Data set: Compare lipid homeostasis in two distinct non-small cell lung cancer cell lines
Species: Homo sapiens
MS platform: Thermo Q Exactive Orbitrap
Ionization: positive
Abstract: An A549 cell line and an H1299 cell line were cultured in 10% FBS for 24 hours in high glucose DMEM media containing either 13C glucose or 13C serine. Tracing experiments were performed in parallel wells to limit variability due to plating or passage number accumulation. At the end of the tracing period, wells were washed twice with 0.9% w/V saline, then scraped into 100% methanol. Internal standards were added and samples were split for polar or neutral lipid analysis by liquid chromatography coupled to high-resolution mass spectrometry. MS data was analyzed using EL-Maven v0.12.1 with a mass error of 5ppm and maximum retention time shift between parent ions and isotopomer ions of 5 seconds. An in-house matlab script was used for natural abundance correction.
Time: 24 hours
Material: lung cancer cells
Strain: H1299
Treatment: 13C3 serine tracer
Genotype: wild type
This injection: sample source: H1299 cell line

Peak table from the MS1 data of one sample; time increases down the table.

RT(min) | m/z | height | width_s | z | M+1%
17.57 | 744.5929 | 6.1e5 | 7 | 1 | 49
17.59 | 732.6173 | 5.6e5 | 8 | 1 | 55
17.60 | 989.9310 | 6.7e5 | 73 | - | -
17.60 | 858.7318 | 5.0e5 | 18 | 1 | 58
17.60 | 924.8024 | 3.0e5 | 29 | - | -
17.60 | 927.8123 | 2.8e5 | 25 | - | -
17.61 | 885.6738 | 6.5e5 | 13 | - | -
17.61 | 678.6760 | 3.1e5 | 7 | 1 | 68
17.61 | 660.6652 | 2.3e5 | 8 | - | -
17.61 | 662.6719 | 2.1e5 | 7 | 1 | 39
17.62 | 770.6770 | 2.4e5 | 282 | 1 | 23
17.62 | 994.3311 | 2.0e5 | 6 | 1 | 92
17.63 | 661.6686 | 1.8e5 | 7 | - | -
17.65 | 886.6773 | 4.4e5 | 13 | - | -
17.65 | 950.7583 | 2.4e5 | 17 | 1 | 72
17.66 | 990.9348 | 2.6e5 | 69 | - | -
17.66 | 1451.9867 | 4.7e5 | 12 | - | -
17.66 | 987.9151 | 1.5e5 | 59 | - | -
17.66 | 1479.0162 | 1.4e5 | 10 | 1 | 60
17.67 | 576.5069 | 4.5e5 | 12 | - | -
17.67 | 1472.9644 | 2.5e5 | 12 | - | -
17.67 | 636.6655 | 1.8e5 | 7 | 1 | 46
17.70 | 1449.9791 | 1.0e6 | 12 | 1 | 94
17.70 | 602.5225 | 5.0e5 | 12 | - | -
17.70 | 1452.9925 | 2.1e5 | 12 | - | -
17.71 | 1445.0238 | 6.0e5 | 10 | 1 | 87
17.71 | 1471.9605 | 2.7e5 | 12 | - | -
17.71 | 859.6997 | 2.1e5 | 8 | - | -
17.72 | 860.7024 | 2.8e5 | 9 | - | -
17.73 | 858.6962 | 3.0e5 | 8 | - | -
17.74 | 988.9277 | 1.0e6 | 70 | - | -
17.77 | 611.5974 | 5.6e5 | 7 | 1 | 39
17.77 | 593.5870 | 5.0e5 | 6 | 1 | 39
17.78 | 633.5794 | 1.6e5 | 7 | 1 | 43
17.78 | 884.7473 | 1.6e5 | 13 | - | -
17.79 | 684.6139 | 9.6e5 | 13 | 1 | 46
17.79 | 563.5764 | 1.8e5 | 16 | 1 | 47
17.80 | 976.7738 | 3.2e5 | 21 | - | -
17.82 | 898.7707 | 2.2e5 | 12 | - | -
17.82 | 589.5176 | 2.2e5 | 12 | 1 | 40
17.82 | 687.6283 | 1.5e5 | 8 | 1 | 51
17.86 | 874.7267 | 1.4e6 | 12 | 1 | 56
17.86 | 1117.9814 | 4.9e5 | 294 | - | -
17.86 | 977.7773 | 1.9e5 | 19 | - | -
17.87 | 896.7087 | 1.6e5 | 12 | 1 | 60
17.87 | 908.8648 | 1.6e5 | 41 | - | -
17.88 | 1263.0796 | 1.8e5 | 237 | - | -
17.90 | 637.6130 | 8.6e5 | 7 | 1 | 42
17.90 | 619.6022 | 4.4e5 | 8 | 1 | 45
17.90 | 876.7328 | 2.1e5 | 13 | 1 | 24
17.91 | 1153.8574 | 8.4e5 | 299 | - | -
17.91 | 659.5949 | 2.3e5 | 7 | 1 | 46
17.91 | 1239.9878 | 2.1e5 | 233 | - | -
17.91 | 986.9119 | 2.0e5 | 68 | - | -
17.91 | 1212.8949 | 2.0e5 | 292 | 1 | 105
17.91 | 1255.8712 | 1.5e5 | 276 | - | -
17.92 | 797.7325 | 3.6e5 | 14 | - | -
17.92 | 1155.8568 | 2.9e5 | 278 | - | -
17.93 | 635.5974 | 1.9e5 | 8 | 1 | 45
17.93 | 1136.8307 | 1.7e5 | 281 | 1 | 67
17.93 | 670.6355 | 1.6e5 | 7 | - | -
17.93 | 1415.9969 | 1.7e5 | 12 | - | -
17.95 | 800.6817 | 6.6e5 | 14 | 1 | 28
17.95 | 868.7395 | 4.0e5 | 13 | 1 | 61
17.98 | 799.6785 | 1.3e6 | 14 | - | -
17.99 | 688.6027 | 3.0e5 | 12 | 1 | 53
17.99 | 1473.0453 | 1.6e5 | 13 | 1 | 37
17.99 | 1457.0217 | 1.5e5 | 13 | - | -
18.00 | 1128.3166 | 4.2e5 | 7 | 1 | 107
18.00 | 902.8083 | 2.2e5 | 31 | - | -
18.00 | 680.6335 | 2.1e5 | 19 | 1 | 49
18.00 | 650.5870 | 1.6e5 | 10 | 1 | 47
18.01 | 601.5190 | 1.2e6 | 12 | 1 | 40
18.01 | 1471.0388 | 3.5e5 | 13 | 1 | 96
18.01 | 702.6086 | 1.6e5 | 8 | - | -
18.02 | 696.6500 | 1.3e6 | 8 | 1 | 46
18.02 | 1475.9940 | 6.4e5 | 13 | 1 | 88
18.02 | 1497.9756 | 1.7e5 | 13 | 1 | 103
18.03 | 937.8630 | 3.1e5 | 292 | - | -
18.03 | 593.5866 | 2.0e5 | 7 | 1 | 42
18.03 | 611.5971 | 1.6e5 | 7 | - | -
18.04 | 661.6164 | 1.1e6 | 49 | 1 | 33
18.04 | 1454.0124 | 9.5e5 | 13 | 1 | 88
18.04 | 701.6052 | 3.8e5 | 8 | - | -
18.04 | 905.8184 | 2.2e5 | 37 | - | -
18.04 | 628.6238 | 1.5e5 | 7 | 1 | 43
18.06 | 675.6779 | 2.5e5 | 20 | - | -
18.07 | 1237.9879 | 5.4e5 | 280 | - | -
18.07 | 903.8119 | 4.9e5 | 33 | 1 | 60
18.07 | 1060.8717 | 2.1e5 | 241 | - | -
18.07 | 867.8014 | 1.7e5 | 15 | - | -
18.08 | 900.8014 | 8.0e5 | 31 | 1 | 65
18.08 | 922.7240 | 5.1e5 | 13 | 1 | 55
18.08 | 591.5711 | 2.6e5 | 54 | 1 | 42
18.08 | 680.6915 | 2.5e5 | 7 | 1 | 50
18.10 | 724.7178 | 3.4e5 | 10 | 1 | 54
18.11 | 865.8417 | 4.7e5 | 57 | - | -
18.11 | 875.8297 | 2.0e5 | 28 | - | -
18.12 | 668.6342 | 1.2e6 | 21 | - | -
18.12 | 670.6409 | 2.2e5 | 20 | - | -
